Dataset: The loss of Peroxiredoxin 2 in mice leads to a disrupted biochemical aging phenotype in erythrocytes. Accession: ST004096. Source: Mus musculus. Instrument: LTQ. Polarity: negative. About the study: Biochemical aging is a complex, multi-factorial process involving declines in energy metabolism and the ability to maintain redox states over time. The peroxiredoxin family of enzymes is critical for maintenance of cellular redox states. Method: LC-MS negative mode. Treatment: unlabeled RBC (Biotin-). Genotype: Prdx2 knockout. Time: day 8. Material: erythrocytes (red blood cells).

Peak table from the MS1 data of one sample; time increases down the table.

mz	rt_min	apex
779.1	6.03	4.3e3
843.4	6.03	3.9e3
140.3	6.03	3.9e3
775.4	6.03	3.3e3
204.3	6.03	3.3e3
806.4	6.04	8.1e3
636.7	6.04	6.4e3
387.6	6.04	5.1e3
640.9	6.04	4.8e3
370.5	6.04	4.0e3
302.4	6.04	3.9e3
388.8	6.04	3.5e3
779.7	6.04	2.8e3
914.6	6.04	2.8e3
395.5	6.05	1.3e4
836.5	6.05	1.2e4
131.2	6.05	8.7e3
867.2	6.05	8.0e3
635.7	6.05	7.5e3
720.6	6.05	6.4e3
197.2	6.05	5.7e3
343.4	6.05	5.5e3
508.1	6.05	5.0e3
442.3	6.05	4.7e3
495.4	6.05	4.1e3
456.2	6.05	2.8e3
807.6	6.05	9.6e3
363.4	6.05	5.3e3
354.4	6.05	5.2e3
428.6	6.05	4.7e3
691.5	6.05	4.5e3
624.4	6.05	4.2e3
371.4	6.05	3.9e3
263.3	6.05	3.7e3
694.5	6.05	3.7e3
156.3	6.05	3.0e3
349.3	6.05	2.9e3
526.4	6.05	1.8e3
452.3	6.06	7.3e3
709.1	6.06	5.4e3
265.3	6.06	4.6e3
884.2	6.06	4.6e3
128.2	6.06	4.6e3
376.2	6.06	4.4e3
429.4	6.06	3.9e3
479.4	6.06	3.1e3
703.6	6.06	2.3e3
817.5	6.07	1.2e4
845.5	6.07	1.1e4
111.2	6.07	8.2e3
262.3	6.07	7.1e3
408.4	6.07	6.2e3
871.6	6.07	5.4e3
520.5	6.07	5.1e3
907.8	6.07	3.2e3
321.4	6.07	3.0e3
769.6	6.07	2.4e3
260.2	6.07	2.3e3
697.6	6.07	2.0e3
786.4	6.08	1.0e4
506.8	6.08	8.9e3
407.3	6.08	8.6e3
595.5	6.08	8.0e3
392.8	6.08	7.4e3
776.5	6.08	6.5e3
822.2	6.08	6.5e3
498.5	6.08	5.2e3
307.3	6.08	4.3e3
694.9	6.08	4.1e3
247.2	6.08	3.5e3
342.2	6.08	3.1e3
430.1	6.08	3.1e3
292.3	6.08	3.0e3
167.2	6.08	1.1e4
767.5	6.08	7.6e3
637.9	6.08	6.6e3
192.2	6.08	4.2e3
563.6	6.08	3.3e3
710.0	6.08	3.0e3
538.7	6.08	2.9e3
747.3	6.08	2.3e3
266.4	6.08	2.2e3
640.6	6.08	2.1e3
581.8	6.09	8.3e3
505.7	6.09	6.8e3
855.9	6.09	5.7e3
715.6	6.09	5.5e3
358.6	6.09	5.3e3
391.5	6.09	4.9e3
414.5	6.09	4.1e3
216.3	6.09	3.8e3
310.3	6.09	3.5e3
427.3	6.09	3.3e3
536.8	6.09	3.2e3
482.6	6.09	3.1e3
894.0	6.09	2.9e3
352.9	6.10	1.2e4
806.1	6.10	1.2e4
805.1	6.10	1.2e4
647.7	6.10	1.1e4
857.4	6.10	9.4e3
356.7	6.10	6.3e3
622.7	6.10	5.8e3
429.1	6.10	5.3e3
412.6	6.10	5.2e3
341.2	6.10	5.2e3
751.6	6.10	4.5e3
443.6	6.10	4.3e3
888.8	6.10	4.0e3
611.7	6.10	3.9e3
676.8	6.10	3.8e3
570.1	6.10	3.5e3
496.4	6.10	2.8e3
380.3	6.10	2.8e3
930.8	6.10	2.8e3
738.8	6.10	2.7e3
735.4	6.10	2.6e3
609.7	6.10	2.5e3
289.1	6.10	2.5e3
844.2	6.10	1.2e4
381.4	6.10	9.3e3
399.2	6.10	8.1e3
659.8	6.10	6.7e3
652.9	6.10	6.0e3
809.5	6.10	4.4e3
707.9	6.10	4.1e3
688.0	6.10	3.4e3
915.6	6.10	3.3e3
366.7	6.10	3.1e3
339.2	6.11	7.5e3
775.7	6.11	5.5e3
340.4	6.11	4.8e3
689.1	6.11	4.2e3
773.0	6.11	3.6e3
416.3	6.11	3.4e3
493.2	6.11	2.9e3
458.6	6.11	2.1e3
750.5	6.12	6.5e3
706.9	6.12	5.2e3
681.8	6.12	4.7e3
504.7	6.12	4.5e3
642.7	6.12	4.5e3
583.6	6.12	3.5e3
674.6	6.12	3.1e3
238.3	6.12	2.5e3
436.5	6.12	2.4e3
490.4	6.12	1.7e3
212.2	6.12	7.2e3
264.3	6.12	6.9e3
327.3	6.12	6.8e3
382.5	6.12	5.9e3
660.7	6.12	5.7e3
870.6	6.12	4.2e3
884.1	6.12	4.2e3
706.2	6.12	4.2e3
234.3	6.12	3.1e3
823.3	6.12	2.9e3
656.4	6.12	1.9e3
516.3	6.12	1.8e3
413.1	6.13	7.0e3
722.4	6.13	5.9e3
688.8	6.13	5.3e3
239.2	6.13	5.1e3
732.6	6.13	4.9e3
492.5	6.13	4.7e3
156.3	6.13	4.0e3
849.3	6.13	4.0e3
462.3	6.13	3.8e3
449.5	6.13	3.5e3
196.1	6.13	3.3e3
236.3	6.13	3.2e3
677.7	6.13	2.6e3
618.6	6.13	2.1e3
805.4	6.14	8.6e3
610.8	6.14	7.5e3
802.4	6.14	6.6e3
477.6	6.14	6.4e3
882.0	6.14	6.3e3
160.2	6.14	5.7e3
296.4	6.14	3.8e3
235.2	6.14	3.2e3
694.0	6.14	3.1e3
594.6	6.14	1.9e3
804.5	6.15	7.5e3
902.9	6.15	7.5e3
808.0	6.15	6.2e3
793.5	6.15	6.0e3
478.6	6.15	5.9e3
360.3	6.15	5.5e3
652.6	6.15	5.4e3
400.3	6.15	4.7e3
868.0	6.15	3.7e3
455.4	6.15	3.5e3
240.2	6.15	3.1e3
637.3	6.15	2.9e3
224.2	6.15	2.8e3
742.6	6.15	2.3e3
684.5	6.15	2.1e3
298.4	6.15	8.5e3
373.5	6.15	8.3e3
422.5	6.15	5.2e3
777.4	6.15	4.5e3
341.5	6.15	4.3e3
377.3	6.15	3.5e3
424.5	6.15	2.8e3
816.6	6.15	2.6e3
274.2	6.15	2.4e3
280.4	6.16	5.8e3
398.4	6.16	4.8e3
439.4	6.16	4.6e3
246.2	6.16	4.3e3
667.8	6.16	4.0e3
733.8	6.16	3.6e3
495.2	6.16	2.6e3
489.0	6.16	2.5e3
302.4	6.16	2.5e3
545.4	6.16	1.3e3
624.9	6.17	3.7e3
724.3	6.17	3.1e3
598.3	6.17	2.7e3
119.1	6.17	1.3e4
374.3	6.17	6.0e3
734.5	6.17	5.8e3
384.4	6.17	3.9e3
749.0	6.17	3.9e3
850.4	6.17	2.3e3
738.4	6.17	2.2e3
700.7	6.17	2.1e3
552.6	6.18	9.1e3
883.0	6.18	6.4e3
714.4	6.18	6.2e3
778.6	6.18	6.2e3
425.4	6.18	4.9e3
441.6	6.18	3.9e3
777.8	6.18	3.9e3
687.4	6.18	3.8e3
716.8	6.18	3.7e3
840.6	6.18	2.7e3
708.0	6.18	2.6e3
679.0	6.18	2.5e3
483.4	6.18	2.3e3
591.8	6.18	2.2e3
608.4	6.18	2.1e3
537.4	6.18	2.1e3
721.1	6.19	6.4e3
622.6	6.19	5.3e3
526.1	6.19	5.3e3
315.4	6.19	4.9e3
707.4	6.19	3.9e3
775.7	6.19	3.8e3
310.4	6.19	3.3e3
838.4	6.19	3.0e3
321.5	6.19	2.6e3
929.5	6.19	1.9e3
464.5	6.20	1.2e4
474.5	6.20	8.6e3
338.7	6.20	8.4e3
901.6	6.20	8.0e3
505.5	6.20	6.2e3
375.2	6.20	5.1e3
902.9	6.20	4.7e3
691.3	6.20	4.2e3
380.7	6.20	3.9e3
701.6	6.20	3.6e3
733.5	6.20	3.3e3
363.3	6.20	3.2e3
451.4	6.20	3.1e3
710.2	6.20	3.1e3
393.5	6.20	3.1e3
218.2	6.20	2.9e3
354.7	6.20	2.6e3
541.7	6.20	2.4e3
387.1	6.20	2.2e3
673.7	6.20	1.9e3
342.3	6.20	1.7e3
917.8	6.20	1.3e3
808.1	6.20	1.0e4
845.2	6.20	6.6e3
504.9	6.20	4.4e3
204.2	6.20	4.3e3
666.4	6.20	3.7e3
702.7	6.20	3.1e3
443.5	6.20	3.0e3
357.1	6.20	2.8e3
322.3	6.20	2.6e3
378.9	6.20	2.6e3
423.6	6.20	2.5e3
469.0	6.20	2.4e3
388.7	6.20	2.3e3
653.5	6.20	1.6e3
357.3	6.21	5.8e3
637.6	6.21	3.6e3
682.1	6.21	2.5e3
224.3	6.21	2.4e3
497.3	6.21	1.9e3
817.5	6.22	1.3e4
859.3	6.22	8.6e3
902.0	6.22	6.7e3
118.2	6.22	5.1e3
868.2	6.22	4.5e3
491.0	6.22	4.2e3
202.3	6.22	4.0e3
413.6	6.22	3.9e3
340.5	6.22	3.6e3
629.2	6.22	2.7e3
736.3	6.22	2.6e3
454.7	6.22	2.0e3
860.1	6.22	1.3e4
372.8	6.22	9.9e3
330.6	6.22	9.4e3
842.2	6.22	7.8e3
400.4	6.22	4.3e3
358.4	6.22	4.3e3
337.4	6.22	3.5e3
433.4	6.22	2.5e3
782.6	6.22	2.4e3
683.1	6.22	2.1e3
370.5	6.22	2.1e3
162.2	6.23	7.5e3
856.2	6.23	5.1e3
398.2	6.23	4.0e3
407.7	6.23	3.8e3
383.6	6.23	2.9e3
369.4	6.23	2.9e3
751.5	6.23	2.6e3
302.3	6.23	2.3e3
482.4	6.23	2.0e3
794.1	6.24	1.2e4
807.6	6.24	9.7e3
887.1	6.24	6.8e3
401.1	6.24	5.1e3
442.1	6.24	4.9e3
400.1	6.24	3.9e3
595.2	6.24	3.8e3
356.4	6.24	3.2e3
780.1	6.24	2.9e3
366.5	6.24	2.3e3
678.8	6.24	1.7e3
428.1	6.24	1.6e3
763.9	6.25	8.2e3
242.4	6.25	7.0e3
855.8	6.25	4.3e3
324.4	6.25	3.6e3
478.2	6.25	3.0e3
521.7	6.25	2.6e3
397.4	6.25	2.3e3
826.2	6.25	2.2e3
824.7	6.25	2.2e3
292.3	6.25	2.0e3
506.1	6.25	8.0e3
554.6	6.25	7.6e3
412.7	6.25	5.3e3
635.7	6.25	4.9e3
809.2	6.25	4.5e3
208.1	6.25	4.4e3
534.8	6.25	4.2e3
862.0	6.25	3.3e3
870.4	6.25	3.0e3
380.2	6.25	2.7e3
668.2	6.25	2.6e3
495.4	6.25	2.5e3
290.4	6.25	1.9e3
703.7	6.25	1.6e3
608.7	6.25	1.1e3
328.5	6.26	6.4e3
555.6	6.26	4.7e3
570.6	6.26	4.3e3
415.6	6.26	3.9e3
424.3	6.26	3.8e3
427.4	6.26	3.5e3
429.2	6.26	2.9e3
691.7	6.26	2.7e3
240.2	6.26	2.4e3
670.8	6.26	1.6e3
931.9	6.26	1.4e3
768.5	6.26	1.2e3
369.0	6.26	1.1e3
845.9	6.27	8.3e3
147.2	6.27	8.1e3
795.3	6.27	7.5e3
441.3	6.27	5.5e3
266.4	6.27	3.7e3
374.6	6.27	3.3e3
394.5	6.27	3.2e3
689.9	6.27	2.9e3
423.7	6.27	2.9e3
455.6	6.27	2.9e3
677.8	6.27	2.1e3
681.7	6.27	2.0e3
673.3	6.27	1.8e3
304.2	6.27	1.8e3
639.7	6.27	1.2e3
425.2	6.27	9.8e3
848.1	6.27	9.4e3
426.3	6.27	4.9e3
391.7	6.27	3.6e3
828.4	6.27	2.9e3
691.0	6.27	2.6e3
788.3	6.27	2.5e3
674.5	6.27	2.5e3
